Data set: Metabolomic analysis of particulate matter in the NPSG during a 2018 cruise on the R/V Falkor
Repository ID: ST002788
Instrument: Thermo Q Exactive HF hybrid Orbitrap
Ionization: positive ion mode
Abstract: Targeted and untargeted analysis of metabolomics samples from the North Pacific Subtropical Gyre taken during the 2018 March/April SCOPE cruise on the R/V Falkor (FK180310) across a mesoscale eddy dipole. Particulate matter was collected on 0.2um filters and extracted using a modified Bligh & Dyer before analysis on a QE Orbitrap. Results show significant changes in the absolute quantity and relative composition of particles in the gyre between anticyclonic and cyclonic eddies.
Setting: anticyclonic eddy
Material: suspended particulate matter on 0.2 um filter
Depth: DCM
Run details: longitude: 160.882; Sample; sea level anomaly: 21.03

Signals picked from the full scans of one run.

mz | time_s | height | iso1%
328.978 | 1049 | 6.1e4 | -
207.073 | 1049 | 5.5e4 | -
144.052 | 1049 | 4.0e4 | -
94.546 | 1051 | 2.1e5 | -
95.050 | 1052 | 5.8e4 | -
147.117 | 1052 | 5.0e4 | -
280.176 | 1052 | 3.7e4 | -
183.033 | 1052 | 3.4e4 | -
184.057 | 1053 | 5.2e4 | -
140.015 | 1053 | 4.4e4 | -
143.107 | 1053 | 3.5e4 | -
119.069 | 1053 | 3.5e4 | -
143.004 | 1054 | 4.4e4 | -
272.186 | 1054 | 3.7e4 | -
132.965 | 1054 | 3.6e4 | -
231.983 | 1054 | 2.3e5 | -
125.045 | 1054 | 1.6e5 | -
316.176 | 1054 | 4.4e4 | -
192.102 | 1054 | 3.8e4 | -
94.546 | 1055 | 2.1e5 | -
168.044 | 1055 | 1.1e5 | -
241.019 | 1055 | 1.1e5 | -
418.243 | 1055 | 3.5e4 | -
89.060 | 1056 | 3.6e4 | -
160.012 | 1057 | 3.6e4 | -
184.105 | 1057 | 3.4e4 | -
95.049 | 1058 | 7.4e4 | -
437.997 | 1058 | 4.6e4 | -
214.144 | 1058 | 4.1e4 | -
271.008 | 1059 | 5.9e4 | -
202.108 | 1060 | 3.8e4 | -
378.249 | 1061 | 3.5e4 | -
182.024 | 1062 | 1.6e5 | -
140.997 | 1062 | 5.9e4 | -
143.030 | 1062 | 5.0e4 | -
137.060 | 1062 | 4.0e4 | -
157.122 | 1062 | 3.3e4 | -
341.104 | 1063 | 3.4e4 | -
138.055 | 1065 | 4.3e4 | -
390.249 | 1065 | 3.5e4 | -
360.202 | 1065 | 3.7e4 | -
126.103 | 1065 | 3.6e4 | -
165.114 | 1065 | 3.4e4 | -
140.004 | 1066 | 1.1e5 | -
95.049 | 1066 | 7.9e4 | -
190.957 | 1066 | 4.9e4 | -
112.062 | 1069 | 4.5e4 | -
142.086 | 1069 | 3.3e4 | -
273.133 | 1070 | 4.1e4 | -
167.071 | 1070 | 3.9e4 | -
126.091 | 1070 | 3.8e4 | -
272.149 | 1070 | 3.4e4 | -
256.264 | 1071 | 3.4e4 | -
261.133 | 1072 | 3.3e4 | -
167.154 | 1073 | 1.2e5 | -
83.015 | 1073 | 1.2e5 | -
153.102 | 1073 | 3.4e4 | -
62.982 | 1073 | 3.3e4 | -
185.026 | 1073 | 3.3e4 | -
136.022 | 1074 | 3.9e4 | -
253.180 | 1074 | 3.7e4 | -
241.004 | 1074 | 3.6e4 | -
142.054 | 1075 | 1.6e5 | -
153.033 | 1075 | 1.2e5 | -
290.269 | 1075 | 4.9e4 | -
153.127 | 1075 | 4.3e4 | -
140.067 | 1075 | 4.3e4 | -
167.143 | 1075 | 3.9e4 | -
224.128 | 1075 | 3.7e4 | -
240.998 | 1076 | 1.1e5 | -
112.051 | 1076 | 4.9e4 | -
163.133 | 1076 | 3.7e4 | -
192.102 | 1076 | 3.3e4 | -
436.254 | 1076 | 4.1e4 | -
113.096 | 1076 | 3.6e4 | -
158.027 | 1078 | 4.5e4 | -
299.149 | 1078 | 4.1e4 | -
338.217 | 1078 | 3.8e4 | -
366.212 | 1078 | 3.3e4 | -
94.546 | 1079 | 1.7e5 | -
266.160 | 1079 | 3.6e4 | -
222.149 | 1079 | 3.3e4 | -
239.164 | 1080 | 4.5e4 | -
278.212 | 1080 | 3.6e4 | -
167.071 | 1081 | 3.6e4 | -
124.112 | 1083 | 3.6e4 | -
84.081 | 1083 | 3.3e4 | -
173.993 | 1084 | 8.7e4 | -
242.020 | 1084 | 4.7e4 | -
150.027 | 1084 | 4.1e4 | -
296.259 | 1084 | 4.0e4 | -
243.207 | 1084 | 3.9e4 | -
160.013 | 1084 | 3.7e4 | -
84.012 | 1085 | 1.4e5 | -
232.984 | 1085 | 6.3e4 | -
231.123 | 1085 | 3.7e4 | -
259.118 | 1085 | 3.7e4 | -
117.103 | 1087 | 3.5e4 | -
496.918 | 1087 | 3.5e4 | -
158.015 | 1087 | 1.3e5 | -
247.961 | 1087 | 5.2e4 | -
341.196 | 1087 | 3.6e4 | -
360.238 | 1088 | 3.9e4 | -
304.212 | 1088 | 3.7e4 | -
297.170 | 1088 | 3.4e4 | -
128.107 | 1089 | 3.5e4 | -
142.048 | 1090 | 3.7e4 | -
251.128 | 1091 | 4.1e4 | -
94.546 | 1092 | 1.8e5 | -
356.280 | 1093 | 3.5e4 | -
143.107 | 1093 | 3.3e4 | -
101.985 | 1094 | 7.3e4 | -
130.933 | 1094 | 5.2e4 | -
143.067 | 1095 | 4.2e4 | -
292.139 | 1096 | 3.6e4 | -
243.207 | 1096 | 3.3e4 | -
269.175 | 1097 | 4.0e4 | -
364.197 | 1097 | 3.5e4 | -
95.050 | 1097 | 7.7e4 | -
233.981 | 1097 | 7.7e4 | -
241.155 | 1097 | 4.1e4 | -
341.104 | 1098 | 3.9e4 | -
311.185 | 1098 | 3.6e4 | -
142.086 | 1098 | 3.5e4 | -
143.055 | 1099 | 5.7e4 | -
145.934 | 1100 | 4.0e4 | -
89.060 | 1100 | 3.7e4 | -
253.965 | 1101 | 1.0e5 | -
152.039 | 1101 | 4.0e4 | -
165.114 | 1101 | 3.8e4 | -
242.139 | 1101 | 3.5e4 | -
149.133 | 1101 | 3.5e4 | -
94.546 | 1105 | 2.2e5 | -
284.988 | 1106 | 8.3e4 | -
140.021 | 1107 | 2.4e5 | -
396.970 | 1108 | 5.3e4 | -
131.082 | 1108 | 3.6e4 | -
192.102 | 1108 | 3.4e4 | -
309.041 | 1109 | 1.3e5 | -
95.050 | 1109 | 6.3e4 | -
184.057 | 1110 | 4.4e4 | -
228.159 | 1110 | 3.5e4 | -
212.212 | 1110 | 3.5e4 | -
143.004 | 1111 | 3.4e4 | -
60.058 | 1111 | 3.4e4 | -
149.133 | 1112 | 3.7e4 | -
94.546 | 1113 | 2.0e5 | -
228.069 | 1113 | 4.5e4 | -
245.139 | 1113 | 3.7e4 | -
341.104 | 1113 | 3.5e4 | -
128.019 | 1113 | 3.4e4 | -
192.062 | 1114 | 1.4e5 | -
239.985 | 1114 | 8.6e4 | -
95.050 | 1114 | 7.6e4 | -
169.170 | 1114 | 3.6e4 | -
208.039 | 1115 | 3.6e4 | -
183.034 | 1115 | 3.4e4 | -
143.067 | 1115 | 3.4e4 | -
352.197 | 1116 | 3.5e4 | -
94.546 | 1117 | 1.7e5 | -
212.938 | 1117 | 4.6e4 | -
153.127 | 1117 | 3.8e4 | -
266.160 | 1117 | 3.5e4 | -
367.094 | 1119 | 1.6e5 | -
214.144 | 1120 | 3.9e4 | -
104.908 | 1120 | 3.5e4 | -
143.107 | 1120 | 3.3e4 | -
144.052 | 1121 | 3.8e4 | -
238.951 | 1123 | 3.3e4 | -
279.159 | 1123 | 3.3e4 | -
225.149 | 1124 | 3.9e4 | -
143.040 | 1125 | 4.9e4 | -
113.096 | 1125 | 4.0e4 | -
280.176 | 1125 | 3.9e4 | -
227.212 | 1125 | 3.5e4 | -
167.143 | 1126 | 3.7e4 | -
273.133 | 1127 | 3.9e4 | -
302.160 | 1128 | 4.1e4 | -
237.001 | 1130 | 5.6e4 | -
364.197 | 1130 | 3.5e4 | -
167.013 | 1130 | 1.8e5 | -
169.046 | 1130 | 6.3e4 | -
238.988 | 1131 | 9.2e4 | -
191.107 | 1131 | 3.4e4 | -
94.546 | 1132 | 1.9e5 | -
112.084 | 1132 | 4.0e4 | -
394.244 | 1132 | 3.5e4 | -
140.107 | 1132 | 3.4e4 | -
165.031 | 1132 | 3.3e4 | -
237.987 | 1133 | 2.1e5 | -
190.050 | 1133 | 3.9e4 | -
110.009 | 1133 | 3.5e4 | -
183.033 | 1133 | 3.3e4 | -
149.060 | 1135 | 6.3e4 | -
137.060 | 1135 | 4.0e4 | -
143.107 | 1135 | 3.6e4 | -
307.956 | 1135 | 3.5e4 | -
196.097 | 1135 | 3.5e4 | -
229.107 | 1135 | 3.4e4 | -
95.050 | 1136 | 6.9e4 | -
338.217 | 1136 | 3.4e4 | -
411.989 | 1139 | 4.4e4 | -
165.114 | 1139 | 3.7e4 | -
208.040 | 1139 | 3.5e4 | -
256.264 | 1139 | 3.4e4 | -
152.036 | 1140 | 9.0e4 | -
73.077 | 1140 | 6.7e4 | -
152.128 | 1140 | 4.3e4 | -
244.024 | 1140 | 4.2e4 | -
192.102 | 1140 | 3.6e4 | -
350.181 | 1140 | 3.6e4 | -
143.082 | 1140 | 3.6e4 | -
140.015 | 1141 | 3.9e4 | -
94.546 | 1142 | 2.0e5 | -
121.966 | 1142 | 5.0e4 | -
159.017 | 1142 | 3.9e4 | -
242.139 | 1142 | 3.4e4 | -
125.986 | 1145 | 5.1e4 | -
315.180 | 1146 | 3.4e4 | -
267.977 | 1147 | 6.5e4 | -
231.116 | 1147 | 5.7e4 | -
222.024 | 1148 | 4.1e4 | -
112.062 | 1148 | 3.7e4 | -
251.128 | 1148 | 3.4e4 | -
163.133 | 1149 | 3.6e4 | -
289.958 | 1149 | 3.5e4 | -
273.133 | 1149 | 3.4e4 | -
105.954 | 1149 | 3.3e4 | -
87.056 | 1150 | 4.9e4 | -
245.139 | 1150 | 3.9e4 | -
119.069 | 1150 | 3.4e4 | -
214.144 | 1150 | 3.4e4 | -
95.050 | 1151 | 7.9e4 | -
341.196 | 1151 | 3.8e4 | -
102.022 | 1152 | 1.5e5 | -
128.019 | 1152 | 4.3e4 | -
224.128 | 1152 | 3.8e4 | -
85.077 | 1154 | 1.7e5 | -
103.087 | 1154 | 1.1e5 | -
253.180 | 1155 | 3.4e4 | -
269.175 | 1156 | 3.8e4 | -
304.923 | 1157 | 3.9e4 | -
85.065 | 1157 | 3.6e4 | -
143.030 | 1158 | 4.5e4 | -
73.077 | 1158 | 3.7e4 | -
104.908 | 1160 | 3.3e4 | -
352.197 | 1161 | 3.6e4 | -
209.154 | 1161 | 3.5e4 | -
212.212 | 1161 | 3.3e4 | -
326.884 | 1161 | 3.3e4 | -
95.050 | 1162 | 7.2e4 | -
199.169 | 1162 | 4.1e4 | -
158.027 | 1162 | 3.7e4 | -
125.020 | 1162 | 3.3e4 | -
101.026 | 1163 | 1.3e5 | -
236.953 | 1163 | 9.8e4 | -
154.948 | 1163 | 6.2e4 | -
345.916 | 1163 | 4.5e4 | -
239.164 | 1165 | 3.8e4 | -
278.212 | 1165 | 3.8e4 | -
154.005 | 1165 | 3.5e4 | -
242.139 | 1165 | 3.4e4 | -
238.951 | 1166 | 4.0e4 | -
208.039 | 1166 | 3.4e4 | -
117.103 | 1166 | 3.3e4 | -
98.995 | 1167 | 7.2e4 | -
83.050 | 1167 | 3.3e4 | -
94.546 | 1171 | 1.9e5 | -
115.095 | 1171 | 4.1e4 | -
140.016 | 1171 | 3.9e4 | -
128.019 | 1171 | 3.5e4 | -
221.023 | 1172 | 1.3e5 | -
184.181 | 1172 | 4.5e4 | -
167.143 | 1172 | 3.6e4 | -
239.964 | 1173 | 6.2e4 | -
177.091 | 1173 | 4.1e4 | -
237.954 | 1173 | 4.0e4 | -
408.223 | 1173 | 3.4e4 | -
228.069 | 1174 | 3.5e4 | -
223.987 | 1176 | 8.3e4 | -
95.050 | 1176 | 7.7e4 | -
303.959 | 1176 | 5.6e4 | -
179.997 | 1176 | 5.2e4 | -
158.027 | 1176 | 4.0e4 | -
94.546 | 1178 | 1.9e5 | -
302.160 | 1178 | 3.7e4 | -
118.035 | 1179 | 1.4e5 | -
163.133 | 1180 | 3.6e4 | -
153.127 | 1180 | 3.4e4 | -
302.925 | 1181 | 9.2e4 | 34
73.077 | 1184 | 3.5e4 | -
223.021 | 1185 | 4.0e4 | -
368.897 | 1186 | 6.8e4 | -
105.954 | 1187 | 3.5e4 | -
195.974 | 1188 | 1.7e5 | -
89.108 | 1189 | 3.6e4 | -
172.097 | 1192 | 3.3e4 | -
123.010 | 1193 | 6.5e4 | -
654.779 | 1193 | 3.7e4 | -
219.989 | 1194 | 2.1e5 | -
261.946 | 1194 | 1.3e5 | -
220.920 | 1194 | 1.3e5 | -
165.031 | 1194 | 1.1e5 | -
222.953 | 1194 | 7.5e4 | -
178.963 | 1194 | 5.7e4 | -
313.163 | 1194 | 4.6e4 | -
150.027 | 1194 | 4.2e4 | -
140.017 | 1195 | 1.2e5 | -
228.160 | 1195 | 4.1e4 | -
246.932 | 1196 | 7.5e4 | -
221.987 | 1196 | 6.9e4 | -
198.149 | 1196 | 4.0e4 | -
150.001 | 1196 | 8.7e4 | -
244.935 | 1197 | 2.4e5 | -
260.912 | 1197 | 1.6e5 | -
163.996 | 1197 | 8.6e4 | -
288.924 | 1197 | 7.5e4 | -
98.991 | 1197 | 5.2e4 | -
245.969 | 1197 | 4.7e4 | -
179.010 | 1198 | 9.6e4 | -
326.884 | 1198 | 9.3e4 | -
164.033 | 1198 | 9.3e4 | -
300.904 | 1198 | 6.5e4 | -
215.973 | 1198 | 5.1e4 | -
285.961 | 1198 | 4.6e4 | -
136.022 | 1198 | 4.4e4 | -
94.546 | 1199 | 2.4e5 | -
218.955 | 1199 | 1.1e5 | -
286.924 | 1199 | 1.0e5 | -
187.978 | 1199 | 9.5e4 | -
78.956 | 1199 | 7.9e4 | -
113.071 | 1199 | 7.2e4 | -
327.179 | 1199 | 4.8e4 | -
190.050 | 1199 | 3.6e4 | -
285.928 | 1200 | 7.0e4 | -
350.899 | 1201 | 2.2e5 | -
416.871 | 1201 | 1.7e5 | -
174.946 | 1201 | 1.4e5 | -
165.012 | 1201 | 1.1e5 | -
392.855 | 1201 | 9.0e4 | -
335.978 | 1201 | 6.7e4 | -
163.133 | 1201 | 4.1e4 | -
253.917 | 1202 | 1.4e5 | -
311.146 | 1202 | 7.3e4 | -
245.935 | 1202 | 6.6e4 | -
376.878 | 1203 | 8.4e4 | -
177.976 | 1203 | 7.3e4 | -
140.082 | 1203 | 6.8e4 | -
122.072 | 1203 | 6.3e4 | -
249.185 | 1203 | 4.7e4 | -
403.872 | 1204 | 5.3e4 | -
325.162 | 1204 | 4.6e4 | -
294.952 | 1205 | 1.6e5 | -
348.878 | 1205 | 9.7e4 | -
82.945 | 1205 | 8.9e4 | -
297.131 | 1205 | 5.5e4 | -
228.955 | 1205 | 4.8e4 | -
295.152 | 1205 | 8.2e4 | -
80.980 | 1205 | 7.6e4 | -
150.092 | 1205 | 7.5e4 | -
206.914 | 1205 | 7.2e4 | -
180.940 | 1205 | 6.8e4 | -
385.183 | 1205 | 6.3e4 | -
210.112 | 1205 | 5.2e4 | -
130.967 | 1206 | 1.0e5 | -
212.128 | 1206 | 7.3e4 | -
417.872 | 1206 | 6.3e4 | -
477.838 | 1206 | 6.2e4 | -
163.978 | 1206 | 5.3e4 | -
163.000 | 1207 | 6.9e4 | -
341.157 | 1208 | 1.0e5 | -
188.948 | 1208 | 8.3e4 | -
152.047 | 1208 | 8.2e4 | -
189.957 | 1208 | 7.2e4 | -
254.914 | 1209 | 1.8e5 | -
148.967 | 1209 | 1.1e5 | -
80.948 | 1210 | 2.5e5 | -
396.865 | 1210 | 9.8e4 | -
285.131 | 1210 | 9.1e4 | -
188.909 | 1211 | 7.5e4 | -
229.950 | 1212 | 1.0e5 | -
242.914 | 1214 | 2.5e5 | -
524.813 | 1214 | 1.2e5 | -
128.817 | 1214 | 9.2e4 | -
386.875 | 1214 | 7.5e4 | -
235.850 | 1214 | 6.2e4 | -
233.991 | 1214 | 5.6e4 | -
294.874 | 1214 | 2.5e5 | -
266.929 | 1214 | 2.5e5 | -
227.971 | 1214 | 1.6e5 | -
329.157 | 1214 | 1.0e5 | -
336.898 | 1214 | 7.5e4 | -
253.142 | 1214 | 7.1e4 | -
276.941 | 1214 | 7.1e4 | -
418.847 | 1215 | 1.8e5 | -
311.146 | 1215 | 1.2e5 | -
325.162 | 1215 | 1.0e5 | -
243.948 | 1215 | 9.7e4 | -
315.907 | 1215 | 7.4e4 | -
73.077 | 1216 | 7.4e4 | -
